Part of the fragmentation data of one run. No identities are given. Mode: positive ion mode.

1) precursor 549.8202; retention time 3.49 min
| m/z | rel. int. |
|---|---|
| 89.059 | 100 |
| 102.064 | 9 |
| 124.082 | 7 |
| 131.069 | 7 |
| 133.085 | 100 |
| 134.091 | 9 |
| 144.077 | 14 |
| 155.097 | 13 |
| 166.089 | 15 |
| 175.097 | 8 |
| 177.112 | 73 |
| 178.120 | 6 |
| 188.103 | 33 |
| 199.126 | 8 |
| 210.117 | 16 |
| 219.123 | 6 |
| 221.137 | 27 |
| 232.130 | 34 |
| 233.133 | 6 |
| 243.150 | 18 |
| 254.141 | 17 |
| 265.163 | 11 |
| 320.185 | 5 |
| 397.241 | 6 |
| 415.255 | 6 |
| 463.249 | 5 |
| 538.828 | 8 |
| 547.332 | 6 |

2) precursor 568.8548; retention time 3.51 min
| m/z | rel. int. |
|---|---|
| 87.045 | 7 |
| 89.060 | 98 |
| 102.067 | 7 |
| 111.071 | 5 |
| 124.081 | 6 |
| 133.085 | 100 |
| 144.078 | 9 |
| 166.090 | 8 |
| 177.111 | 59 |
| 178.119 | 8 |
| 188.102 | 21 |
| 199.126 | 12 |
| 210.114 | 8 |
| 221.137 | 41 |
| 230.151 | 7 |
| 232.129 | 5 |
| 239.158 | 5 |
| 243.152 | 24 |
| 254.137 | 8 |
| 265.164 | 10 |
| 298.164 | 7 |
| 309.190 | 6 |
| 317.707 | 4 |
| 439.245 | 5 |
| 560.353 | 6 |
| 567.302 | 32 |
| 568.853 | 11 |

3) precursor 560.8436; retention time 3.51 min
| m/z | rel. int. |
|---|---|
| 80.056 | 12 |
| 87.042 | 13 |
| 89.059 | 92 |
| 102.067 | 11 |
| 107.072 | 5 |
| 111.072 | 6 |
| 117.090 | 8 |
| 124.078 | 10 |
| 131.068 | 7 |
| 133.085 | 100 |
| 134.092 | 6 |
| 146.094 | 9 |
| 155.099 | 21 |
| 164.106 | 10 |
| 166.089 | 7 |
| 177.111 | 74 |
| 178.116 | 13 |
| 199.123 | 27 |
| 210.114 | 8 |
| 219.124 | 7 |
| 221.140 | 45 |
| 222.142 | 6 |
| 243.152 | 16 |
| 254.140 | 8 |
| 265.163 | 12 |
| 549.330 | 14 |
| 557.831 | 12 |
| 558.311 | 8 |

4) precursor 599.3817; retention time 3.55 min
| m/z | rel. int. |
|---|---|
| 87.042 | 10 |
| 89.060 | 91 |
| 90.063 | 9 |
| 113.058 | 7 |
| 133.085 | 100 |
| 144.078 | 21 |
| 166.089 | 21 |
| 175.093 | 7 |
| 177.111 | 33 |
| 199.124 | 13 |
| 210.117 | 10 |
| 221.138 | 39 |
| 232.128 | 27 |
| 243.151 | 11 |
| 254.145 | 14 |
| 255.078 | 7 |
| 265.163 | 9 |
| 283.170 | 8 |
| 320.179 | 8 |
| 590.874 | 30 |
| 591.369 | 33 |
| 591.871 | 19 |
| 593.349 | 91 |
| 593.842 | 44 |
| 594.345 | 10 |
| 597.323 | 17 |
| 597.832 | 10 |
| 599.381 | 59 |

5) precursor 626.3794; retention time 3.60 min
| m/z | rel. int. |
|---|---|
| 80.055 | 3 |
| 87.043 | 4 |
| 89.059 | 21 |
| 102.069 | 3 |
| 117.089 | 3 |
| 133.085 | 41 |
| 134.090 | 3 |
| 155.098 | 4 |
| 175.095 | 4 |
| 177.111 | 25 |
| 199.126 | 7 |
| 221.138 | 13 |
| 243.151 | 8 |
| 245.936 | 4 |
| 254.143 | 4 |
| 265.170 | 5 |
| 309.194 | 3 |
| 323.161 | 4 |
| 541.006 | 4 |
| 615.358 | 4 |
| 615.863 | 6 |
| 616.369 | 4 |
| 622.028 | 6 |
| 623.033 | 100 |
| 623.873 | 22 |
| 624.035 | 25 |
| 624.375 | 12 |
| 624.870 | 3 |

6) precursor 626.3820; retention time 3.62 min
| m/z | rel. int. |
|---|---|
| 87.044 | 4 |
| 89.059 | 23 |
| 133.086 | 23 |
| 155.099 | 4 |
| 177.111 | 16 |
| 199.125 | 6 |
| 221.139 | 13 |
| 243.148 | 6 |
| 245.937 | 4 |
| 265.163 | 4 |
| 267.943 | 3 |
| 274.932 | 4 |
| 289.936 | 3 |
| 290.930 | 3 |
| 323.160 | 54 |
| 324.164 | 14 |
| 341.171 | 13 |
| 342.173 | 5 |
| 477.002 | 3 |
| 478.988 | 5 |
| 540.005 | 3 |
| 541.008 | 3 |
| 622.034 | 4 |
| 623.031 | 100 |
| 623.328 | 7 |
| 623.883 | 4 |
| 624.034 | 29 |
| 624.385 | 3 |

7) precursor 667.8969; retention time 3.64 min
| m/z | rel. int. |
|---|---|
| 89.060 | 56 |
| 124.079 | 10 |
| 131.072 | 11 |
| 133.085 | 79 |
| 134.088 | 7 |
| 144.077 | 15 |
| 166.089 | 7 |
| 177.112 | 32 |
| 188.103 | 13 |
| 193.047 | 6 |
| 221.137 | 28 |
| 243.152 | 10 |
| 254.143 | 9 |
| 276.155 | 8 |
| 287.147 | 6 |
| 353.217 | 11 |
| 648.384 | 6 |
| 652.405 | 7 |
| 656.908 | 25 |
| 657.335 | 6 |
| 657.411 | 11 |
| 657.913 | 16 |
| 659.385 | 42 |
| 659.889 | 19 |
| 660.394 | 8 |
| 665.421 | 45 |
| 665.938 | 24 |
| 667.899 | 100 |

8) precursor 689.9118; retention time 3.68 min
| m/z | rel. int. |
|---|---|
| 89.059 | 90 |
| 124.083 | 12 |
| 133.086 | 62 |
| 177.118 | 17 |
| 199.126 | 17 |
| 212.126 | 15 |
| 221.136 | 32 |
| 223.152 | 14 |
| 241.135 | 15 |
| 283.174 | 16 |
| 302.186 | 11 |
| 375.199 | 13 |
| 393.203 | 13 |
| 427.772 | 12 |
| 445.148 | 15 |
| 481.941 | 11 |
| 494.852 | 13 |
| 495.299 | 14 |
| 670.408 | 12 |
| 678.920 | 28 |
| 679.408 | 26 |
| 681.307 | 11 |
| 681.379 | 13 |
| 681.901 | 20 |
| 681.942 | 11 |
| 687.429 | 45 |
| 687.930 | 43 |
| 689.915 | 100 |

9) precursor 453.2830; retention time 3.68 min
| m/z | rel. int. |
|---|---|
| 80.052 | 13 |
| 89.060 | 66 |
| 117.090 | 17 |
| 124.079 | 22 |
| 133.085 | 100 |
| 137.064 | 8 |
| 144.075 | 21 |
| 146.090 | 9 |
| 155.098 | 14 |
| 166.089 | 10 |
| 168.105 | 19 |
| 177.111 | 47 |
| 181.086 | 9 |
| 188.103 | 11 |
| 193.127 | 10 |
| 195.096 | 9 |
| 199.121 | 21 |
| 207.096 | 10 |
| 215.122 | 10 |
| 221.137 | 12 |
| 231.118 | 10 |
| 232.129 | 10 |
| 257.822 | 12 |
| 284.175 | 11 |
| 300.850 | 8 |
| 360.380 | 10 |
| 380.717 | 8 |
| 451.220 | 9 |

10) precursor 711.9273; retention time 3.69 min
| m/z | rel. int. |
|---|---|
| 89.060 | 26 |
| 124.081 | 11 |
| 131.073 | 9 |
| 133.085 | 39 |
| 144.079 | 6 |
| 155.104 | 7 |
| 177.110 | 22 |
| 199.125 | 6 |
| 221.140 | 22 |
| 276.154 | 6 |
| 309.176 | 6 |
| 320.196 | 6 |
| 375.008 | 8 |
| 375.198 | 6 |
| 427.852 | 6 |
| 557.821 | 6 |
| 569.081 | 7 |
| 586.358 | 6 |
| 588.384 | 6 |
| 700.931 | 27 |
| 701.425 | 13 |
| 701.937 | 15 |
| 703.410 | 25 |
| 703.899 | 8 |
| 704.413 | 14 |
| 709.444 | 22 |
| 709.947 | 46 |
| 711.926 | 100 |

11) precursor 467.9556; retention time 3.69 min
| m/z | rel. int. |
|---|---|
| 80.054 | 15 |
| 89.059 | 100 |
| 90.062 | 13 |
| 102.071 | 17 |
| 122.061 | 6 |
| 124.082 | 22 |
| 124.108 | 5 |
| 131.067 | 9 |
| 133.085 | 51 |
| 142.093 | 5 |
| 144.078 | 27 |
| 146.094 | 13 |
| 155.099 | 21 |
| 166.090 | 12 |
| 177.111 | 52 |
| 188.105 | 12 |
| 199.127 | 8 |
| 200.105 | 5 |
| 210.117 | 5 |
| 215.129 | 23 |
| 221.140 | 32 |
| 243.151 | 11 |
| 254.142 | 8 |
| 283.187 | 5 |
| 314.871 | 6 |
| 347.208 | 6 |
| 361.960 | 5 |
| 453.271 | 14 |

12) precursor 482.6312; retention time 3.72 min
| m/z | rel. int. |
|---|---|
| 80.054 | 17 |
| 89.060 | 100 |
| 102.066 | 26 |
| 103.036 | 15 |
| 124.081 | 22 |
| 131.069 | 10 |
| 133.086 | 84 |
| 135.105 | 8 |
| 144.075 | 35 |
| 146.093 | 19 |
| 155.096 | 24 |
| 157.090 | 7 |
| 164.104 | 7 |
| 166.090 | 48 |
| 168.106 | 13 |
| 177.113 | 61 |
| 188.104 | 34 |
| 199.125 | 16 |
| 210.116 | 25 |
| 212.132 | 9 |
| 215.124 | 10 |
| 221.138 | 29 |
| 228.803 | 7 |
| 254.143 | 12 |
| 265.150 | 8 |
| 265.176 | 7 |
| 294.820 | 7 |
| 393.203 | 11 |

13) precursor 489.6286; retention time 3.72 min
| m/z | rel. int. |
|---|---|
| 80.054 | 26 |
| 89.058 | 61 |
| 102.070 | 17 |
| 124.079 | 27 |
| 133.086 | 100 |
| 134.087 | 8 |
| 144.077 | 17 |
| 146.094 | 19 |
| 155.099 | 18 |
| 160.801 | 7 |
| 164.100 | 7 |
| 166.090 | 46 |
| 175.098 | 19 |
| 177.113 | 70 |
| 188.105 | 26 |
| 193.107 | 8 |
| 195.770 | 10 |
| 199.126 | 19 |
| 221.137 | 27 |
| 232.139 | 10 |
| 254.137 | 9 |
| 265.168 | 11 |
| 283.144 | 11 |
| 283.181 | 8 |
| 287.837 | 9 |
| 314.162 | 10 |
| 393.210 | 9 |
| 414.335 | 17 |

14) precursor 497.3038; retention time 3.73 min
| m/z | rel. int. |
|---|---|
| 80.054 | 6 |
| 87.046 | 9 |
| 89.059 | 54 |
| 102.067 | 7 |
| 124.081 | 13 |
| 133.086 | 100 |
| 134.089 | 9 |
| 144.079 | 15 |
| 146.094 | 10 |
| 155.100 | 26 |
| 166.090 | 27 |
| 177.112 | 40 |
| 188.105 | 13 |
| 199.123 | 9 |
| 210.116 | 18 |
| 215.124 | 7 |
| 217.109 | 6 |
| 221.138 | 15 |
| 235.790 | 8 |
| 243.148 | 11 |
| 254.145 | 8 |
| 265.173 | 6 |
| 303.185 | 9 |
| 309.181 | 6 |
| 479.283 | 8 |
| 481.263 | 5 |
| 489.957 | 5 |
| 494.286 | 7 |

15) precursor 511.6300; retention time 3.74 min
| m/z | rel. int. |
|---|---|
| 87.045 | 33 |
| 89.060 | 70 |
| 133.086 | 70 |
| 144.077 | 53 |
| 155.095 | 18 |
| 165.951 | 19 |
| 166.089 | 100 |
| 177.109 | 36 |
| 188.106 | 54 |
| 199.127 | 28 |
| 210.118 | 75 |
| 215.126 | 72 |
| 221.121 | 31 |
| 233.070 | 19 |
| 252.175 | 21 |
| 276.152 | 26 |
| 283.176 | 18 |
| 298.172 | 39 |
| 316.081 | 23 |
| 324.187 | 18 |
| 475.221 | 25 |
| 479.294 | 22 |
| 492.274 | 18 |
| 497.291 | 25 |
| 502.699 | 17 |
| 504.293 | 20 |
| 506.293 | 32 |

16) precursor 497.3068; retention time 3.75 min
| m/z | rel. int. |
|---|---|
| 80.055 | 39 |
| 89.060 | 100 |
| 90.062 | 16 |
| 102.068 | 18 |
| 117.090 | 17 |
| 124.080 | 12 |
| 133.084 | 85 |
| 144.076 | 17 |
| 146.094 | 15 |
| 155.098 | 19 |
| 166.091 | 31 |
| 168.105 | 23 |
| 175.102 | 15 |
| 177.112 | 67 |
| 188.104 | 26 |
| 190.124 | 12 |
| 199.123 | 19 |
| 206.089 | 11 |
| 210.117 | 15 |
| 215.128 | 75 |
| 216.131 | 9 |
| 221.140 | 20 |
| 243.153 | 10 |
| 265.161 | 13 |
| 287.159 | 9 |
| 387.181 | 10 |
| 393.202 | 12 |
| 479.280 | 18 |

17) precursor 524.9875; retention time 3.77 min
| m/z | rel. int. |
|---|---|
| 89.060 | 100 |
| 102.074 | 9 |
| 124.079 | 29 |
| 133.086 | 84 |
| 144.078 | 30 |
| 146.095 | 11 |
| 166.087 | 12 |
| 177.112 | 45 |
| 181.122 | 8 |
| 188.102 | 14 |
| 199.090 | 17 |
| 199.125 | 23 |
| 210.113 | 16 |
| 221.139 | 26 |
| 222.141 | 9 |
| 224.155 | 9 |
| 232.028 | 11 |
| 232.128 | 9 |
| 235.781 | 9 |
| 236.131 | 11 |
| 243.148 | 19 |
| 263.823 | 10 |
| 278.152 | 10 |
| 283.184 | 9 |
| 353.219 | 8 |
| 518.958 | 18 |
| 520.634 | 12 |
| 522.280 | 10 |

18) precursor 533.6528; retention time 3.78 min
| m/z | rel. int. |
|---|---|
| 89.060 | 51 |
| 124.082 | 14 |
| 133.084 | 100 |
| 137.066 | 9 |
| 144.077 | 17 |
| 146.098 | 16 |
| 166.088 | 9 |
| 173.111 | 15 |
| 177.111 | 64 |
| 183.080 | 11 |
| 188.092 | 14 |
| 199.124 | 17 |
| 210.116 | 33 |
| 221.140 | 26 |
| 232.130 | 23 |
| 243.159 | 13 |
| 254.136 | 19 |
| 256.157 | 11 |
| 265.163 | 16 |
| 272.826 | 10 |
| 276.151 | 20 |
| 309.836 | 10 |
| 317.703 | 10 |
| 320.178 | 15 |
| 336.868 | 9 |
| 437.038 | 16 |
| 523.274 | 9 |
| 531.291 | 14 |

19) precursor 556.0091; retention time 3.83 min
| m/z | rel. int. |
|---|---|
| 87.042 | 6 |
| 89.059 | 71 |
| 102.066 | 8 |
| 111.073 | 6 |
| 117.085 | 6 |
| 124.079 | 20 |
| 133.086 | 100 |
| 134.088 | 14 |
| 144.075 | 26 |
| 146.092 | 6 |
| 166.087 | 11 |
| 168.109 | 12 |
| 177.113 | 32 |
| 188.104 | 13 |
| 210.115 | 15 |
| 215.127 | 20 |
| 221.138 | 24 |
| 232.120 | 10 |
| 250.747 | 8 |
| 254.138 | 6 |
| 256.168 | 6 |
| 265.164 | 9 |
| 275.157 | 8 |
| 340.181 | 7 |
| 342.210 | 6 |
| 525.293 | 7 |
| 541.323 | 10 |
| 553.399 | 7 |

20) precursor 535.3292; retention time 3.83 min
| m/z | rel. int. |
|---|---|
| 87.043 | 8 |
| 89.058 | 77 |
| 102.070 | 11 |
| 103.038 | 8 |
| 107.073 | 6 |
| 117.090 | 15 |
| 129.092 | 10 |
| 133.084 | 100 |
| 134.092 | 8 |
| 146.094 | 14 |
| 155.099 | 15 |
| 163.018 | 7 |
| 175.099 | 6 |
| 177.110 | 29 |
| 199.124 | 18 |
| 200.133 | 7 |
| 210.109 | 8 |
| 219.120 | 8 |
| 221.140 | 30 |
| 227.102 | 6 |
| 254.143 | 11 |
| 262.051 | 7 |
| 287.066 | 6 |
| 305.172 | 6 |
| 348.118 | 7 |
| 493.128 | 8 |
| 533.276 | 9 |
| 533.625 | 8 |

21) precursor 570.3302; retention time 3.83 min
| m/z | rel. int. |
|---|---|
| 89.058 | 66 |
| 133.086 | 68 |
| 144.076 | 44 |
| 168.112 | 25 |
| 177.112 | 100 |
| 188.102 | 54 |
| 199.125 | 18 |
| 210.120 | 17 |
| 215.129 | 43 |
| 223.151 | 17 |
| 233.073 | 19 |
| 254.139 | 23 |
| 279.823 | 15 |
| 280.232 | 15 |
| 285.110 | 14 |
| 287.173 | 18 |
| 331.205 | 14 |
| 386.187 | 15 |
| 480.587 | 15 |
| 481.299 | 14 |
| 507.268 | 14 |
| 557.315 | 16 |
| 557.663 | 18 |
| 563.005 | 24 |
| 563.667 | 19 |
| 564.669 | 20 |
| 567.299 | 20 |
| 567.375 | 14 |

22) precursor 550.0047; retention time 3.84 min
| m/z | rel. int. |
|---|---|
| 80.055 | 24 |
| 87.043 | 27 |
| 89.058 | 57 |
| 102.067 | 25 |
| 124.080 | 60 |
| 131.070 | 12 |
| 133.087 | 100 |
| 155.101 | 64 |
| 166.088 | 19 |
| 168.108 | 17 |
| 175.096 | 27 |
| 177.111 | 96 |
| 193.104 | 12 |
| 199.126 | 31 |
| 219.111 | 9 |
| 221.139 | 34 |
| 224.200 | 10 |
| 243.150 | 19 |
| 249.123 | 10 |
| 258.149 | 9 |
| 265.164 | 14 |
| 271.175 | 13 |
| 297.165 | 13 |
| 361.158 | 10 |
| 371.221 | 11 |
| 546.972 | 13 |
| 547.315 | 17 |
| 547.629 | 12 |

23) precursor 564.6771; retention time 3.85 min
| m/z | rel. int. |
|---|---|
| 80.055 | 16 |
| 87.046 | 11 |
| 89.059 | 100 |
| 102.067 | 10 |
| 124.081 | 29 |
| 133.085 | 92 |
| 134.090 | 9 |
| 146.092 | 30 |
| 155.099 | 32 |
| 166.091 | 13 |
| 168.109 | 11 |
| 177.111 | 99 |
| 178.115 | 6 |
| 188.108 | 6 |
| 199.124 | 34 |
| 219.126 | 9 |
| 221.135 | 27 |
| 222.138 | 7 |
| 232.131 | 16 |
| 243.155 | 16 |
| 254.136 | 7 |
| 265.163 | 16 |
| 276.160 | 9 |
| 283.177 | 9 |
| 309.169 | 6 |
| 320.181 | 7 |
| 327.198 | 6 |
| 561.333 | 8 |

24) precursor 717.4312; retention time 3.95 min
| m/z | rel. int. |
|---|---|
| 89.059 | 28 |
| 133.080 | 9 |
| 215.126 | 100 |
| 221.133 | 14 |
| 263.164 | 10 |
| 283.071 | 10 |
| 298.177 | 12 |
| 303.196 | 11 |
| 314.138 | 9 |
| 329.183 | 10 |
| 340.075 | 14 |
| 347.203 | 10 |
| 365.980 | 11 |
| 371.243 | 10 |
| 375.248 | 9 |
| 376.128 | 9 |
| 397.255 | 10 |
| 435.097 | 10 |
| 435.265 | 9 |
| 468.892 | 10 |
| 484.261 | 9 |
| 504.283 | 12 |
| 561.193 | 10 |
| 610.286 | 9 |
| 679.290 | 11 |
| 699.434 | 14 |
| 713.916 | 12 |
| 717.424 | 21 |

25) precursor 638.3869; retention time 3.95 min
| m/z | rel. int. |
|---|---|
| 80.053 | 21 |
| 89.058 | 20 |
| 90.067 | 16 |
| 129.103 | 11 |
| 133.087 | 100 |
| 152.063 | 12 |
| 155.099 | 18 |
| 162.075 | 12 |
| 177.090 | 20 |
| 177.110 | 23 |
| 178.117 | 21 |
| 199.125 | 24 |
| 221.137 | 15 |
| 239.118 | 11 |
| 243.149 | 18 |
| 276.157 | 12 |
| 283.171 | 12 |
| 371.225 | 12 |
| 397.244 | 13 |
| 436.193 | 13 |
| 480.048 | 12 |
| 481.265 | 11 |
| 507.794 | 14 |
| 580.252 | 12 |
| 635.366 | 22 |
| 635.676 | 13 |
| 636.385 | 11 |
| 638.391 | 17 |

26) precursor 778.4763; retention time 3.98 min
| m/z | rel. int. |
|---|---|
| 133.084 | 15 |
| 143.085 | 7 |
| 143.113 | 12 |
| 177.109 | 10 |
| 178.134 | 8 |
| 181.070 | 8 |
| 200.151 | 7 |
| 206.088 | 8 |
| 215.128 | 100 |
| 241.141 | 11 |
| 259.156 | 21 |
| 270.150 | 8 |
| 296.133 | 9 |
| 303.181 | 20 |
| 345.175 | 8 |
| 347.215 | 13 |
| 352.235 | 12 |
| 363.200 | 12 |
| 375.244 | 7 |
| 395.248 | 14 |
| 595.377 | 8 |
| 647.333 | 7 |
| 679.458 | 8 |
| 695.701 | 9 |
| 703.716 | 7 |
| 736.698 | 8 |
| 774.298 | 8 |
| 778.470 | 63 |

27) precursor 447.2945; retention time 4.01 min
| m/z | rel. int. |
|---|---|
| 128.072 | 6 |
| 140.108 | 2 |
| 141.070 | 2 |
| 150.028 | 2 |
| 161.133 | 2 |
| 163.107 | 2 |
| 193.064 | 4 |
| 208.104 | 2 |
| 237.076 | 3 |
| 240.162 | 2 |
| 271.129 | 2 |
| 271.203 | 7 |
| 276.077 | 2 |
| 357.062 | 2 |
| 378.005 | 2 |
| 395.232 | 2 |
| 401.266 | 2 |
| 408.351 | 2 |
| 408.931 | 3 |
| 428.062 | 2 |
| 428.318 | 59 |
| 429.321 | 19 |
| 430.119 | 2 |
| 430.284 | 3 |
| 430.316 | 6 |
| 431.294 | 2 |
| 445.228 | 3 |
| 447.292 | 100 |

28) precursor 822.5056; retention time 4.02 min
| m/z | rel. int. |
|---|---|
| 133.086 | 18 |
| 177.111 | 17 |
| 197.118 | 15 |
| 215.126 | 56 |
| 239.123 | 10 |
| 271.178 | 10 |
| 303.180 | 15 |
| 328.207 | 11 |
| 334.175 | 12 |
| 396.995 | 11 |
| 428.313 | 12 |
| 471.287 | 9 |
| 491.271 | 9 |
| 510.222 | 10 |
| 545.328 | 15 |
| 547.102 | 9 |
| 562.282 | 9 |
| 653.342 | 10 |
| 665.991 | 10 |
| 725.288 | 10 |
| 748.117 | 9 |
| 787.460 | 14 |
| 789.021 | 10 |
| 798.591 | 10 |
| 805.490 | 11 |
| 815.340 | 12 |
| 819.473 | 9 |
| 822.514 | 100 |

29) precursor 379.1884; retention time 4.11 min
| m/z | rel. int. |
|---|---|
| 83.007 | 5 |
| 98.058 | 4 |
| 113.093 | 6 |
| 121.103 | 4 |
| 126.090 | 5 |
| 143.108 | 15 |
| 167.083 | 4 |
| 179.108 | 7 |
| 187.110 | 5 |
| 189.164 | 5 |
| 193.119 | 4 |
| 209.026 | 3 |
| 213.145 | 5 |
| 229.129 | 5 |
| 249.072 | 5 |
| 259.118 | 5 |
| 267.067 | 3 |
| 275.182 | 4 |
| 275.878 | 4 |
| 303.111 | 4 |
| 311.890 | 5 |
| 337.197 | 3 |
| 345.146 | 4 |
| 355.117 | 3 |
| 363.216 | 4 |
| 366.151 | 4 |
| 377.233 | 7 |
| 379.192 | 100 |

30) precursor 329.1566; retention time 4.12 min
| m/z | rel. int. |
|---|---|
| 121.103 | 6 |
| 123.080 | 7 |
| 129.067 | 11 |
| 133.090 | 10 |
| 134.090 | 7 |
| 135.079 | 6 |
| 149.056 | 5 |
| 151.110 | 5 |
| 206.113 | 9 |
| 207.141 | 10 |
| 211.125 | 7 |
| 217.084 | 6 |
| 225.148 | 8 |
| 231.084 | 10 |
| 255.205 | 6 |
| 267.166 | 6 |
| 269.061 | 8 |
| 269.825 | 5 |
| 272.195 | 6 |
| 279.099 | 8 |
| 281.171 | 8 |
| 289.061 | 5 |
| 299.057 | 7 |
| 310.150 | 6 |
| 329.156 | 100 |

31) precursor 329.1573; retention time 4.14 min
| m/z | rel. int. |
|---|---|
| 79.021 | 8 |
| 93.074 | 9 |
| 123.115 | 10 |
| 147.076 | 5 |
| 151.078 | 6 |
| 152.954 | 5 |
| 207.099 | 8 |
| 210.048 | 5 |
| 215.052 | 7 |
| 221.100 | 7 |
| 226.254 | 10 |
| 231.082 | 6 |
| 239.058 | 7 |
| 249.149 | 8 |
| 269.121 | 6 |
| 269.195 | 8 |
| 279.142 | 7 |
| 280.125 | 9 |
| 303.169 | 6 |
| 306.063 | 10 |
| 309.159 | 8 |
| 312.261 | 7 |
| 327.117 | 5 |
| 327.156 | 6 |
| 327.218 | 8 |
| 329.156 | 100 |

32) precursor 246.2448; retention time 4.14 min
| m/z | rel. int. |
|---|---|
| 86.061 | 9 |
| 88.074 | 10 |
| 93.010 | 7 |
| 124.087 | 29 |
| 136.092 | 9 |
| 169.117 | 9 |
| 178.966 | 7 |
| 186.154 | 6 |
| 200.106 | 7 |
| 203.148 | 14 |
| 228.232 | 9 |
| 237.060 | 8 |
| 246.244 | 100 |

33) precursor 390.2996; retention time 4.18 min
| m/z | rel. int. |
|---|---|
| 131.082 | 6 |
| 132.093 | 5 |
| 139.110 | 5 |
| 147.086 | 4 |
| 151.114 | 8 |
| 159.119 | 5 |
| 165.072 | 33 |
| 166.077 | 27 |
| 167.110 | 6 |
| 179.087 | 5 |
| 187.106 | 11 |
| 198.147 | 4 |
| 201.046 | 100 |
| 202.050 | 9 |
| 203.039 | 30 |
| 204.050 | 8 |
| 212.153 | 5 |
| 218.908 | 5 |
| 231.172 | 5 |
| 244.933 | 5 |
| 267.007 | 4 |
| 268.235 | 4 |
| 309.259 | 9 |
| 355.263 | 19 |
| 356.265 | 16 |
| 372.284 | 10 |
| 378.010 | 5 |
| 390.304 | 58 |

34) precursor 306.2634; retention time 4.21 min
| m/z | rel. int. |
|---|---|
| 80.051 | 4 |
| 86.987 | 6 |
| 87.068 | 5 |
| 88.073 | 7 |
| 100.992 | 4 |
| 122.081 | 5 |
| 131.062 | 6 |
| 163.117 | 4 |
| 165.059 | 6 |
| 166.091 | 5 |
| 187.110 | 4 |
| 198.222 | 6 |
| 200.166 | 4 |
| 203.004 | 6 |
| 203.024 | 11 |
| 214.069 | 6 |
| 214.218 | 35 |
| 219.986 | 18 |
| 235.144 | 12 |
| 244.241 | 5 |
| 258.239 | 15 |
| 261.010 | 8 |
| 264.903 | 4 |
| 270.145 | 5 |
| 290.255 | 6 |
| 299.131 | 6 |
| 304.278 | 6 |
| 306.261 | 100 |

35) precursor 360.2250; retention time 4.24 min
| m/z | rel. int. |
|---|---|
| 97.065 | 17 |
| 98.069 | 10 |
| 109.065 | 38 |
| 119.085 | 7 |
| 121.063 | 21 |
| 121.102 | 7 |
| 123.078 | 8 |
| 133.098 | 10 |
| 135.080 | 12 |
| 147.079 | 18 |
| 159.113 | 6 |
| 173.096 | 16 |
| 173.130 | 8 |
| 175.105 | 7 |
| 177.129 | 11 |
| 185.134 | 6 |
| 213.162 | 6 |
| 217.157 | 8 |
| 255.175 | 8 |
| 267.174 | 13 |
| 285.179 | 8 |
| 295.206 | 37 |
| 313.216 | 92 |
| 314.219 | 19 |
| 323.205 | 9 |
| 341.210 | 54 |
| 342.211 | 7 |
| 360.225 | 100 |

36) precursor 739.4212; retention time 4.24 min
| m/z | rel. int. |
|---|---|
| 144.079 | 10 |
| 155.072 | 7 |
| 158.915 | 8 |
| 166.086 | 9 |
| 177.125 | 10 |
| 252.074 | 8 |
| 255.005 | 9 |
| 261.208 | 8 |
| 262.223 | 7 |
| 286.188 | 11 |
| 301.210 | 13 |
| 325.137 | 8 |
| 355.053 | 8 |
| 360.218 | 8 |
| 381.201 | 100 |
| 382.202 | 23 |
| 391.214 | 7 |
| 399.210 | 8 |
| 415.170 | 12 |
| 434.243 | 9 |
| 526.823 | 9 |
| 588.135 | 8 |
| 641.023 | 9 |
| 717.365 | 7 |
| 718.579 | 15 |
| 737.381 | 12 |
| 737.423 | 9 |
| 739.424 | 18 |

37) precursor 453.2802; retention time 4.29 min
| m/z | rel. int. |
|---|---|
| 119.084 | 11 |
| 123.079 | 7 |
| 131.974 | 6 |
| 133.084 | 9 |
| 142.835 | 6 |
| 148.124 | 5 |
| 153.088 | 7 |
| 165.088 | 14 |
| 188.991 | 5 |
| 191.129 | 6 |
| 215.178 | 6 |
| 221.145 | 5 |
| 229.137 | 5 |
| 267.159 | 6 |
| 293.174 | 5 |
| 303.209 | 14 |
| 317.181 | 7 |
| 338.045 | 6 |
| 339.217 | 6 |
| 351.213 | 6 |
| 391.178 | 6 |
| 394.151 | 6 |
| 403.900 | 6 |
| 415.855 | 6 |
| 443.236 | 7 |
| 451.188 | 7 |
| 451.274 | 16 |
| 453.283 | 100 |

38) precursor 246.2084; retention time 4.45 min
| m/z | rel. int. |
|---|---|
| 124.089 | 8 |
| 129.071 | 11 |
| 144.036 | 8 |
| 149.094 | 10 |
| 184.168 | 100 |
| 189.112 | 7 |
| 198.928 | 14 |
| 206.142 | 5 |
| 218.215 | 8 |
| 237.148 | 8 |
| 246.205 | 30 |

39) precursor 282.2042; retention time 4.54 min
| m/z | rel. int. |
|---|---|
| 90.975 | 5 |
| 91.053 | 10 |
| 97.105 | 5 |
| 102.092 | 7 |
| 107.085 | 6 |
| 123.118 | 5 |
| 141.126 | 7 |
| 161.130 | 8 |
| 168.868 | 7 |
| 170.114 | 9 |
| 175.137 | 7 |
| 182.994 | 4 |
| 187.147 | 6 |
| 209.193 | 4 |
| 236.927 | 7 |
| 259.027 | 7 |
| 266.181 | 5 |
| 277.051 | 9 |
| 278.008 | 9 |
| 278.123 | 6 |
| 282.208 | 100 |

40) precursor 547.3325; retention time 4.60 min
| m/z | rel. int. |
|---|---|
| 133.081 | 27 |
| 139.073 | 10 |
| 148.074 | 10 |
| 149.095 | 13 |
| 157.121 | 31 |
| 173.082 | 12 |
| 180.104 | 10 |
| 210.116 | 12 |
| 225.151 | 12 |
| 243.137 | 9 |
| 254.146 | 11 |
| 255.147 | 26 |
| 271.191 | 10 |
| 317.149 | 12 |
| 318.155 | 11 |
| 319.164 | 9 |
| 348.218 | 15 |
| 349.211 | 13 |
| 363.229 | 12 |
| 365.226 | 14 |
| 422.245 | 100 |
| 423.241 | 34 |
| 476.698 | 10 |
| 491.100 | 11 |
| 505.211 | 11 |
| 545.287 | 17 |
| 545.349 | 35 |
| 547.331 | 83 |

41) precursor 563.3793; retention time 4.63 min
| m/z | rel. int. |
|---|---|
| 101.057 | 5 |
| 117.068 | 5 |
| 123.117 | 5 |
| 124.078 | 6 |
| 127.112 | 8 |
| 133.972 | 5 |
| 151.090 | 5 |
| 166.094 | 5 |
| 183.138 | 5 |
| 188.151 | 5 |
| 195.114 | 4 |
| 201.173 | 5 |
| 221.114 | 5 |
| 233.116 | 5 |
| 235.124 | 6 |
| 257.170 | 6 |
| 260.185 | 5 |
| 283.848 | 5 |
| 285.103 | 5 |
| 305.183 | 9 |
| 359.211 | 5 |
| 415.209 | 5 |
| 470.765 | 5 |
| 492.935 | 5 |
| 543.392 | 5 |
| 556.302 | 5 |
| 561.329 | 14 |
| 563.376 | 100 |

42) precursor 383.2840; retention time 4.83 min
| m/z | rel. int. |
|---|---|
| 171.138 | 100 |
| 172.141 | 14 |
| 365.250 | 15 |

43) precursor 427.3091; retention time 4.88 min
| m/z | rel. int. |
|---|---|
| 171.138 | 100 |
| 172.139 | 11 |
| 409.279 | 14 |
| 410.287 | 3 |

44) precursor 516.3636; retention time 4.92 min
| m/z | rel. int. |
|---|---|
| 89.060 | 5 |
| 133.085 | 4 |
| 171.138 | 100 |
| 172.141 | 11 |
| 177.111 | 3 |
| 303.215 | 2 |
| 497.331 | 20 |
| 498.337 | 5 |
| 514.359 | 23 |

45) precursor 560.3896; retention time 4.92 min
| m/z | rel. int. |
|---|---|
| 89.059 | 5 |
| 133.085 | 5 |
| 171.138 | 100 |
| 172.142 | 13 |
| 541.359 | 19 |
| 542.364 | 5 |
| 558.386 | 41 |
| 560.389 | 2 |

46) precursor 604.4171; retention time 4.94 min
| m/z | rel. int. |
|---|---|
| 89.059 | 5 |
| 133.086 | 5 |
| 171.138 | 100 |
| 172.141 | 11 |
| 177.113 | 2 |
| 585.385 | 15 |
| 586.387 | 5 |
| 602.410 | 51 |
| 604.416 | 3 |

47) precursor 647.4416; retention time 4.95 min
| m/z | rel. int. |
|---|---|
| 89.059 | 8 |
| 133.086 | 7 |
| 171.138 | 100 |
| 172.141 | 12 |
| 177.110 | 2 |
| 629.411 | 12 |
| 630.416 | 3 |
| 647.441 | 18 |

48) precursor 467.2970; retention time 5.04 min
| m/z | rel. int. |
|---|---|
| 117.094 | 7 |
| 127.111 | 8 |
| 129.054 | 7 |
| 131.082 | 9 |
| 133.085 | 17 |
| 142.097 | 9 |
| 155.099 | 9 |
| 165.129 | 7 |
| 171.137 | 100 |
| 172.143 | 15 |
| 173.091 | 8 |
| 173.135 | 9 |
| 177.108 | 7 |
| 188.096 | 9 |
| 221.136 | 10 |
| 227.197 | 6 |
| 243.150 | 8 |
| 289.180 | 9 |
| 321.250 | 8 |
| 347.179 | 12 |
| 376.215 | 7 |
| 391.106 | 7 |
| 391.153 | 12 |
| 405.203 | 9 |
| 414.154 | 17 |
| 423.178 | 7 |
| 451.311 | 11 |
| 467.298 | 17 |

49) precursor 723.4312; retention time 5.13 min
| m/z | rel. int. |
|---|---|
| 133.085 | 5 |
| 208.035 | 4 |
| 221.143 | 4 |
| 226.100 | 3 |
| 257.081 | 3 |
| 266.196 | 3 |
| 294.258 | 3 |
| 301.197 | 3 |
| 318.192 | 4 |
| 337.226 | 4 |
| 379.196 | 3 |
| 389.260 | 5 |
| 393.156 | 5 |
| 405.160 | 4 |
| 410.164 | 4 |
| 410.328 | 4 |
| 411.251 | 100 |
| 412.253 | 28 |
| 413.260 | 3 |
| 423.145 | 4 |
| 437.203 | 12 |
| 504.841 | 4 |
| 560.316 | 4 |
| 571.359 | 3 |
| 606.617 | 3 |
| 708.779 | 5 |
| 721.314 | 4 |
| 721.424 | 8 |

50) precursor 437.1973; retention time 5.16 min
| m/z | rel. int. |
|---|---|
| 79.057 | 8 |
| 190.085 | 7 |
| 194.024 | 6 |
| 199.019 | 7 |
| 205.161 | 8 |
| 215.138 | 8 |
| 230.075 | 6 |
| 278.995 | 7 |
| 289.988 | 8 |
| 292.977 | 7 |
| 295.995 | 6 |
| 297.243 | 11 |
| 369.155 | 6 |
| 387.150 | 6 |
| 391.452 | 8 |
| 393.380 | 8 |
| 403.289 | 8 |
| 405.154 | 8 |
| 406.166 | 7 |
| 407.165 | 10 |
| 409.147 | 8 |
| 414.131 | 9 |
| 414.170 | 8 |
| 416.186 | 7 |
| 418.348 | 10 |
| 423.172 | 6 |
| 430.119 | 7 |
| 437.195 | 100 |

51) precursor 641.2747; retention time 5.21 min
| m/z | rel. int. |
|---|---|
| 105.069 | 7 |
| 143.088 | 16 |
| 175.132 | 6 |
| 177.112 | 10 |
| 197.040 | 7 |
| 199.128 | 6 |
| 253.215 | 10 |
| 287.142 | 7 |
| 309.208 | 12 |
| 323.251 | 9 |
| 331.197 | 6 |
| 341.184 | 6 |
| 357.146 | 6 |
| 383.715 | 6 |
| 447.214 | 7 |
| 453.154 | 6 |
| 461.202 | 6 |
| 482.143 | 8 |
| 521.217 | 10 |
| 579.284 | 21 |
| 581.252 | 34 |
| 609.340 | 6 |
| 621.293 | 6 |
| 638.278 | 18 |
| 638.333 | 7 |
| 638.389 | 6 |
| 639.291 | 34 |
| 641.283 | 100 |

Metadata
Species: Homo sapiens
Mass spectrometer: maXis impact HD
Material: stool (fecal swab)
Extract: 90% ethanol-water
Method: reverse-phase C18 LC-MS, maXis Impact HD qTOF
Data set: American Gut Phase 1 - Metabolomics
